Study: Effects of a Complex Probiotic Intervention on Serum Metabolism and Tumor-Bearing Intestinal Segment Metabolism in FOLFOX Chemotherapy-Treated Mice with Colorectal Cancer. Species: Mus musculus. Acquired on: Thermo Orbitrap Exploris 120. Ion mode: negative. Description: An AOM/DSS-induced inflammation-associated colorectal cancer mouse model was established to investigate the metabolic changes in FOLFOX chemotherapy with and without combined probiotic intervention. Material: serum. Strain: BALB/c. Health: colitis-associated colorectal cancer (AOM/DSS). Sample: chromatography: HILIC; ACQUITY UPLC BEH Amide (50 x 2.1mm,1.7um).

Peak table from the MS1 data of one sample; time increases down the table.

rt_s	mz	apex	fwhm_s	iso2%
177	224.958	7.6e4	5	-
177	329.247	7.5e4	16	-
177	402.088	5.3e4	3	-
177	311.294	4.8e4	5	-
177	278.220	4.2e4	4	-
177	122.024	4.0e4	10	-
178	245.113	2.7e5	3	-
178	323.133	1.9e5	3	-
178	452.081	1.7e5	3	-
178	132.867	1.4e5	6	-
178	157.025	1.3e5	3	-
178	314.063	9.4e4	4	-
178	398.122	9.3e4	4	-
178	337.093	4.3e4	4	-
178	373.042	3.9e4	3	-
178	282.032	3.9e4	3	-
178	341.082	6.5e5	5	-
178	274.060	3.0e5	3	-
178	258.082	1.1e5	3	-
178	365.088	1.0e5	4	-
178	217.082	8.5e4	3	-
178	143.991	6.6e4	4	-
178	425.122	5.9e4	5	-
178	380.099	4.3e4	4	-
178	117.068	3.9e4	3	-
178	136.862	3.7e4	3	-
178	220.178	2.7e4	3	-
179	199.037	6.5e5	3	-
179	135.011	5.8e4	3	-
179	335.078	5.1e4	4	-
179	236.970	3.5e4	3	-
179	90.009	3.2e4	3	-
180	736.914	8.9e5	3	-
180	766.924	8.4e5	3	-
180	735.906	4.1e5	3	-
180	766.419	3.6e5	3	-
180	734.899	1.8e5	3	-
180	307.083	1.6e5	6	-
180	738.422	1.4e5	3	-
180	165.018	3.8e4	3	-
180	160.061	3.8e4	4	-
180	180.066	4.5e5	3	-
180	328.106	4.2e5	3	-
180	739.937	3.1e5	3	-
180	769.948	3.1e5	3	-
180	277.072	2.8e5	2	-
180	162.939	2.6e5	3	-
180	112.985	2.6e5	11	-
180	769.442	1.4e5	3	-
180	135.029	1.2e5	8	-
180	378.240	1.0e5	16	-
180	172.957	3.8e4	3	-
181	269.087	1.6e6	5	-
181	528.277	1.2e6	3	-
181	278.087	7.0e5	5	-
181	114.055	5.3e5	3	-
181	177.039	4.1e5	5	-
181	188.082	3.2e5	5	-
181	189.066	3.0e5	6	-
181	278.042	1.5e5	4	-
181	225.060	1.1e5	5	-
181	244.081	1.0e5	6	-
181	203.093	7.8e4	5	-
181	310.149	7.6e4	5	-
181	137.024	7.4e4	7	-
181	156.052	6.1e4	4	-
181	468.922	3.2e4	11	-
182	253.092	8.5e5	3	-
182	271.105	6.5e5	3	-
182	119.016	4.1e5	4	-
182	87.008	4.0e5	4	-
182	313.112	2.9e5	4	-
182	238.092	2.7e5	4	-
182	217.022	2.3e5	4	-
182	179.037	2.1e5	4	-
182	129.019	2.0e5	5	-
182	260.077	1.8e5	5	-
182	198.074	1.8e5	4	-
182	223.081	1.5e5	4	-
182	352.211	1.4e5	4	-
182	181.071	1.4e5	4	-
182	209.066	1.2e5	3	-
182	377.208	1.1e5	5	-
182	147.029	1.1e5	5	-
182	267.089	1.0e5	5	-
182	218.021	1.0e5	3	-
182	381.239	9.8e4	5	-
182	281.239	9.8e4	11	-
182	744.776	8.6e4	3	-
182	159.029	8.5e4	7	-
182	465.968	7.6e4	3	-
182	435.029	6.4e4	5	-
182	132.946	6.0e4	6	-
182	591.807	5.9e4	10	-
182	149.944	5.1e4	5	-
182	106.040	5.0e4	10	-
182	140.034	4.9e4	5	-
182	144.066	4.7e4	7	-
182	672.834	4.5e4	4	-
182	414.954	4.3e4	4	-
183	646.873	1.7e6	3	-
183	506.886	1.7e6	3	37
183	686.808	1.5e6	3	43
183	310.933	1.4e6	3	19
183	187.000	1.1e6	4	9
183	505.962	8.4e5	3	-
183	784.785	8.3e5	3	62
183	246.020	6.5e5	3	-
183	744.850	6.1e5	3	-
183	128.071	5.8e5	3	-
183	226.048	5.7e5	3	-
183	410.001	5.6e5	3	-
183	142.974	5.3e5	4	-
183	507.978	5.3e5	3	-
183	114.980	5.3e5	5	-
183	604.863	5.0e5	3	42
183	434.946	4.8e5	3	-
183	603.939	4.7e5	2	-
183	159.964	3.6e5	4	-
183	882.761	3.5e5	3	-
183	336.969	3.4e5	3	-
183	454.916	3.1e5	3	-
183	337.053	3.1e5	3	-
183	412.955	2.5e5	5	-
183	532.923	2.4e5	3	-
183	353.208	2.2e5	4	-
183	552.896	2.2e5	3	-
183	312.024	2.1e5	3	-
183	436.904	2.1e5	3	-
183	510.932	2.1e5	4	-
183	249.024	2.1e5	4	-
183	314.979	2.1e5	5	-
183	980.738	1.7e5	3	-
183	982.726	1.7e5	3	-
183	238.993	1.7e5	4	-
183	605.955	1.7e5	3	-
183	228.063	1.7e5	4	-
183	212.956	1.6e5	4	-
183	411.089	1.6e5	3	-
183	509.977	1.6e5	3	-
183	338.928	1.6e5	3	-
183	391.151	1.5e5	3	-
183	690.806	1.4e5	3	-
183	452.899	1.4e5	3	-
183	480.930	1.3e5	3	-
183	356.939	1.2e5	3	-
183	411.998	1.2e5	3	-
183	840.751	1.2e5	3	-
183	436.944	1.2e5	3	-
183	147.946	1.2e5	5	-
183	99.008	1.1e5	8	-
183	97.977	1.1e5	3	-
183	172.985	1.1e5	3	-
183	984.710	1.1e5	3	-
183	379.224	1.0e5	4	-
183	495.303	9.7e4	3	-
183	355.917	9.1e4	3	-
183	494.955	9.0e4	5	-
183	608.908	8.9e4	5	-
183	842.750	8.7e4	3	-
183	453.895	8.6e4	4	-
183	171.005	8.4e4	3	-
183	490.912	7.8e4	5	-
183	396.978	7.5e4	5	-
183	787.765	6.6e4	4	-
183	262.047	6.4e4	3	-
183	168.990	6.0e4	3	-
183	757.757	5.9e4	3	-
183	512.930	5.9e4	3	-
183	534.922	5.8e4	3	-
183	243.074	5.7e4	3	-
183	235.082	5.7e4	5	-
183	412.906	5.3e4	3	-
183	223.027	5.2e4	7	-
183	327.056	5.0e4	3	-
183	76.312	4.9e4	3	-
183	248.994	4.8e4	8	-
183	351.110	4.2e4	3	-
183	691.781	3.9e4	5	-
183	418.324	3.4e4	12	-
183	566.898	3.3e4	3	-
183	588.832	1.0e6	5	47
183	392.878	1.0e6	5	25
183	407.985	9.0e5	3	-
183	294.118	8.0e5	3	-
183	294.902	6.4e5	5	-
183	490.855	6.2e5	5	37
183	267.074	5.2e5	3	-
183	714.894	4.4e5	2	-
183	242.042	3.9e5	3	-
183	158.969	3.8e5	5	-
183	684.883	3.6e5	2	-
183	310.008	3.0e5	3	-
183	215.007	2.9e5	4	-
183	884.751	2.5e5	4	-
183	648.848	2.5e5	5	-
183	137.996	2.1e5	5	-
183	650.848	1.9e5	4	-
183	463.951	1.7e5	3	-
183	296.899	1.7e5	5	-
